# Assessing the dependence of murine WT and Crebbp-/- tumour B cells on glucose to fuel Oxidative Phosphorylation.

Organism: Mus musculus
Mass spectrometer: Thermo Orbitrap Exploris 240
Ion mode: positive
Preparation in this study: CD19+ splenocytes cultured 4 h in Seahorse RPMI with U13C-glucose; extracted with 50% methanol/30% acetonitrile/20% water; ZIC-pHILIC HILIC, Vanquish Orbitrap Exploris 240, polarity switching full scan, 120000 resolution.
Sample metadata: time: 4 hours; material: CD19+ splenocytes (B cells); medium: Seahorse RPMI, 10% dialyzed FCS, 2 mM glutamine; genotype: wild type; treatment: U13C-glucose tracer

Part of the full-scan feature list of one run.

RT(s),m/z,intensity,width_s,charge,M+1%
109,179.126,4.8e4,42,-,-
109,199.097,4.6e4,11,-,-
110,218.139,1.8e5,14,-,-
110,146.081,5.6e4,9,-,-
111,296.052,7.2e4,29,-,-
111,797.626,5.6e4,6,-,-
112,396.216,1.2e5,29,-,-
112,237.076,7.1e4,18,-,-
112,206.154,4.8e4,9,-,-
112,222.149,4.5e4,8,-,-
112,229.155,4.1e4,7,-,-
112,239.106,5.3e5,27,1,11
112,812.653,1.2e5,30,-,-
112,388.342,1.1e5,50,-,-
112,327.382,1.0e5,20,-,-
112,837.548,7.2e4,32,-,-
112,342.170,6.4e4,19,-,-
112,299.258,5.4e4,41,-,-
112,186.222,5.4e4,35,-,-
112,390.322,4.8e4,9,-,-
112,136.087,4.8e4,18,-,-
112,461.273,4.7e4,6,-,-
112,182.118,4.6e4,12,-,-
112,151.123,4.6e4,13,-,-
112,254.139,4.3e4,11,-,-
113,181.026,2.2e5,24,-,-
113,274.274,4.7e4,6,-,-
113,790.537,4.1e4,13,-,-
113,300.202,4.0e4,6,-,-
114,518.322,1.9e5,6,-,-
114,261.088,1.4e5,19,-,-
114,343.296,7.8e4,5,-,-
114,401.346,7.0e4,5,-,-
115,498.346,8.4e4,8,-,-
116,96.045,1.9e5,33,-,-
116,450.194,1.1e5,20,-,-
116,788.544,7.5e4,47,-,-
116,271.227,6.1e4,51,-,-
117,371.316,2.5e5,76,-,-
117,128.954,5.2e4,30,-,-
